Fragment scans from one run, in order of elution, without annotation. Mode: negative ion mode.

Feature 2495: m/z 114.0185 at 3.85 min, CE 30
strong (>30%): 87.0075
medium (5-30%): 84.7862
weak (<5%): 61.6372

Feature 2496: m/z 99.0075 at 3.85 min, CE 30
strong (>30%): 71.0125
medium (5-30%): 99.0076

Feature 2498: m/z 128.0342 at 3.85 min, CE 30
strong (>30%): 128.0342
weak (<5%): 128.0098

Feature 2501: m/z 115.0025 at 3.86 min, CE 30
strong (>30%): 71.0124
medium (5-30%): 103.8794 109.0617

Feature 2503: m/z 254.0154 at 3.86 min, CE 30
strong (>30%): 61.9870

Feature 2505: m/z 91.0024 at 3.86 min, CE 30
strong (>30%): 59.3703 60.1535 66.3754 81.9759

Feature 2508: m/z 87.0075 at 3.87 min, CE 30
strong (>30%): 87.0074
weak (<5%): 53.9178 59.0129 59.1844 68.7209 73.2352

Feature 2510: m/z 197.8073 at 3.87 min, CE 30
strong (>30%): 160.8413 162.8382 197.8074
weak (<5%): 61.9870 154.0306

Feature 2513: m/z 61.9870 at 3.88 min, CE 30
strong (>30%): 61.9870

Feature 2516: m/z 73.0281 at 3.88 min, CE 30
strong (>30%): 73.0282
weak (<5%): 66.0464

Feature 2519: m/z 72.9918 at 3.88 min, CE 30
strong (>30%): 72.9918
weak (<5%): 62.0394 65.0468 65.8461

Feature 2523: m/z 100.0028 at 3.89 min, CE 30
strong (>30%): 72.9918

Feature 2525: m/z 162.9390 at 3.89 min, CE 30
strong (>30%): 61.9870
medium (5-30%): 59.0125
weak (<5%): 71.0125

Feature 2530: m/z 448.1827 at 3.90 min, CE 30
strong (>30%): 61.9870

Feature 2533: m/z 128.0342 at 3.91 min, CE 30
strong (>30%): 128.0342

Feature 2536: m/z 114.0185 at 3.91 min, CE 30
strong (>30%): 87.0075
medium (5-30%): 108.4441

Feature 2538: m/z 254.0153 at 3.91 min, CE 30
strong (>30%): 61.9870

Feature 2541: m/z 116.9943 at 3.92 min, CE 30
strong (>30%): 73.0282
medium (5-30%): 99.0076

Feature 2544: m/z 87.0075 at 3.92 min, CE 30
strong (>30%): 87.0075
weak (<5%): 50.9755 59.0124 60.1980 61.6582 68.5244

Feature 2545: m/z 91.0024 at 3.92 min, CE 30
strong (>30%): 51.3753 58.2713

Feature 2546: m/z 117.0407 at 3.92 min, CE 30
strong (>30%): 73.0282
medium (5-30%): 99.0076

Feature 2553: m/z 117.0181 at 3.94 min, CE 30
strong (>30%): 73.0282
medium (5-30%): 99.0076 117.0181

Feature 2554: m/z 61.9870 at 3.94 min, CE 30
strong (>30%): 61.9870

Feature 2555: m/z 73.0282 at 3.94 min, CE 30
strong (>30%): 72.9918 73.0282

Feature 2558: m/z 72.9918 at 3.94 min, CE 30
strong (>30%): 72.9918 73.0282

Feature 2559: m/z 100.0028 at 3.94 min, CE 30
strong (>30%): 72.9918

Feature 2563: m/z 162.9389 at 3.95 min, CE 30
strong (>30%): 61.9870
medium (5-30%): 59.0126

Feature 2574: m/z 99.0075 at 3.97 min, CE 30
strong (>30%): 55.0176 71.0125 99.0075

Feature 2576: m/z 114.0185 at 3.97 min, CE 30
strong (>30%): 87.0075
medium (5-30%): 65.1039 68.7726 81.2948 99.7210 100.0580 100.4411

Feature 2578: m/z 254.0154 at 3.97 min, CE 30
strong (>30%): 61.9870

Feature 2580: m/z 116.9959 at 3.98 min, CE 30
strong (>30%): 73.0282
medium (5-30%): 99.0075

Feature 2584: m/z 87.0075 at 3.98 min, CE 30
strong (>30%): 87.0075
weak (<5%): 68.3608 70.8437 77.3475

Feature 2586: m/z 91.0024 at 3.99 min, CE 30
strong (>30%): 52.7922 65.8652 65.9798

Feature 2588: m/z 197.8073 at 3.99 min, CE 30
strong (>30%): 160.8413 162.8382 197.8074
weak (<5%): 61.9870 154.0499

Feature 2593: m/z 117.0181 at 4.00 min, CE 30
strong (>30%): 73.0282
medium (5-30%): 99.0075 117.0183

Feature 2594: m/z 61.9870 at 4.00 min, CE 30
strong (>30%): 61.9870

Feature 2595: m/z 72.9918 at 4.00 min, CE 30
strong (>30%): 72.9918 73.0282

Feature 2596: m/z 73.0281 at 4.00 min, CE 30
strong (>30%): 73.0282
weak (<5%): 65.8777

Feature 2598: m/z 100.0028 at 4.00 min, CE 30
strong (>30%): 72.9918

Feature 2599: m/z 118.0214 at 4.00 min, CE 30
strong (>30%): 73.0282 74.0315
medium (5-30%): 100.0108 118.0215

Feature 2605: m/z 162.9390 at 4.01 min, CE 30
strong (>30%): 61.9870
medium (5-30%): 59.0125

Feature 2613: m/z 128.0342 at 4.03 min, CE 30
strong (>30%): 128.0342
weak (<5%): 65.9187 82.0285 90.9822

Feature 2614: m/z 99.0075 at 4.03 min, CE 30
strong (>30%): 71.0126 99.0076
medium (5-30%): 55.0177

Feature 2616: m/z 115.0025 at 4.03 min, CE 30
strong (>30%): 71.0123 73.2152 74.7756

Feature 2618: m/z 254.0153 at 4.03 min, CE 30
strong (>30%): 61.9870

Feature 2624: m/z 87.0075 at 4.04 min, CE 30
strong (>30%): 87.0075
weak (<5%): 80.9707

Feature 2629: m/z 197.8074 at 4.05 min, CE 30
strong (>30%): 160.8412 162.8382 197.8074

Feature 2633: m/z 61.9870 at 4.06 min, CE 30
strong (>30%): 61.9870

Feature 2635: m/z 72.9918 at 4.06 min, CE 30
strong (>30%): 72.9918 73.0282

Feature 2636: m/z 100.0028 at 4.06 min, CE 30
strong (>30%): 72.9918

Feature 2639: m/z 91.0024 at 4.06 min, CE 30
strong (>30%): 52.3265 72.1918 78.7420 88.5385

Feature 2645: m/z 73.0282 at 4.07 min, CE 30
strong (>30%): 72.9918 73.0282

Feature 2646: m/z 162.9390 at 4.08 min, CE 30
strong (>30%): 116.9192 148.2566 149.7995

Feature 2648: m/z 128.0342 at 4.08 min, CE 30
strong (>30%): 128.0341
weak (<5%): 53.8221

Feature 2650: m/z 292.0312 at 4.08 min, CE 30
strong (>30%): 72.9918 100.0028
medium (5-30%): 214.3894
weak (<5%): 214.3641

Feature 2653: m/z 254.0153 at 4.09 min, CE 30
strong (>30%): 61.9870

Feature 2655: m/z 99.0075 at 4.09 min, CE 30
strong (>30%): 71.0126
medium (5-30%): 55.0177 99.0074
weak (<5%): 53.0018

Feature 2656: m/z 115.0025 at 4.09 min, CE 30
strong (>30%): 71.0124
medium (5-30%): 50.7297 84.2410

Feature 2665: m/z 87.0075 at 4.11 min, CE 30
strong (>30%): 87.0075
weak (<5%): 53.9257 58.8734 65.3182

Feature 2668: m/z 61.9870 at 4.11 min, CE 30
strong (>30%): 61.9870

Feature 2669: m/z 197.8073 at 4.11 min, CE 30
strong (>30%): 160.8412 162.8382 197.8074

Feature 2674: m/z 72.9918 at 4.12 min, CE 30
strong (>30%): 72.9918
medium (5-30%): 73.0282

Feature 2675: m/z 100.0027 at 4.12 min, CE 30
strong (>30%): 72.9918

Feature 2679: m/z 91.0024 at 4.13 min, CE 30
strong (>30%): 55.4239 65.9229

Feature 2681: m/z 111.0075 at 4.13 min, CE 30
strong (>30%): 55.0176 83.0126
medium (5-30%): 111.0076
weak (<5%): 61.9872

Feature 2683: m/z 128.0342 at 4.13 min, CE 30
strong (>30%): 128.0342
weak (<5%): 59.9387 82.0285 111.1084

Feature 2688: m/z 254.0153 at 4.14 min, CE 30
strong (>30%): 61.9870

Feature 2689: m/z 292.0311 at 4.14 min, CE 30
strong (>30%): 72.9918 100.0028

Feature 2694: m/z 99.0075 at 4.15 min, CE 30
strong (>30%): 71.0125
medium (5-30%): 99.0075
weak (<5%): 53.0020

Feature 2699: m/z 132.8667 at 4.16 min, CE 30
strong (>30%): 132.8668
weak (<5%): 71.0126 72.9917 75.0074 115.0026

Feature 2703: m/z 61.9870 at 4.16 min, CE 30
strong (>30%): 61.9870

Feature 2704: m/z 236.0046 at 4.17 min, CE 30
strong (>30%): 61.9870
medium (5-30%): 142.9975

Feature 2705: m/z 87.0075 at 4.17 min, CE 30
strong (>30%): 87.0074
weak (<5%): 62.7153 77.7307 78.3033 78.9043

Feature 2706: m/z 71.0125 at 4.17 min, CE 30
strong (>30%): 71.0125
medium (5-30%): 53.0019
weak (<5%): 68.9969

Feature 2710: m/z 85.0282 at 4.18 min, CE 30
strong (>30%): 55.0176 57.0333 85.0285
medium (5-30%): 51.9514 78.9449

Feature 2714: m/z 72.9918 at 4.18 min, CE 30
strong (>30%): 72.9918
weak (<5%): 58.2051

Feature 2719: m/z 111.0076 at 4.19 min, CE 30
strong (>30%): 83.0126
medium (5-30%): 55.0176 111.0075

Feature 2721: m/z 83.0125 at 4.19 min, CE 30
strong (>30%): 55.0176 83.0125
weak (<5%): 71.0125 72.0885

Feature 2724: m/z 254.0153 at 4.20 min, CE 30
strong (>30%): 61.9870

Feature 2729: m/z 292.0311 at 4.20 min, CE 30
strong (>30%): 72.9918 100.0028

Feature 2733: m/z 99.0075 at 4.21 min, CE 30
strong (>30%): 71.0125
medium (5-30%): 99.0076
weak (<5%): 53.0020

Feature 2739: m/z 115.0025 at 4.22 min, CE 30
strong (>30%): 59.0126 71.0126 87.0075
medium (5-30%): 95.0410 115.0025

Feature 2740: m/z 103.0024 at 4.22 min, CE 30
strong (>30%): 59.0125
medium (5-30%): 103.0024

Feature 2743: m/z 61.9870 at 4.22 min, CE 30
strong (>30%): 61.9870

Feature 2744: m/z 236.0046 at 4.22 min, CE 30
strong (>30%): 61.9870
medium (5-30%): 142.9976

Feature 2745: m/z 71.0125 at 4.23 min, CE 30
strong (>30%): 71.0125
medium (5-30%): 53.0019
weak (<5%): 68.9969

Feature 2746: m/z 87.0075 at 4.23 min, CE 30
strong (>30%): 87.0075
medium (5-30%): 72.9919
weak (<5%): 59.0126 59.1759

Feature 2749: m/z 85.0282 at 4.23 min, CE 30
strong (>30%): 55.0176 57.0332 85.0281
medium (5-30%): 70.2576

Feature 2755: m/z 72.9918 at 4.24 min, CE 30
strong (>30%): 72.9918
medium (5-30%): 73.0167 73.0281

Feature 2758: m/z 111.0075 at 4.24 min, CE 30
strong (>30%): 55.0176 83.0126
medium (5-30%): 111.0077

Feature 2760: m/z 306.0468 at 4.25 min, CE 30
strong (>30%): 87.0075 114.0185
weak (<5%): 138.0545 139.0587

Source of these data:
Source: Arabidopsis thaliana
Acquired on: Thermo Q Exactive HF hybrid Orbitrap
Material: plant tissue
Method: HILIC amide, negative mode
Title: Arabidopsis Nit1 knockout metabolomics
Repository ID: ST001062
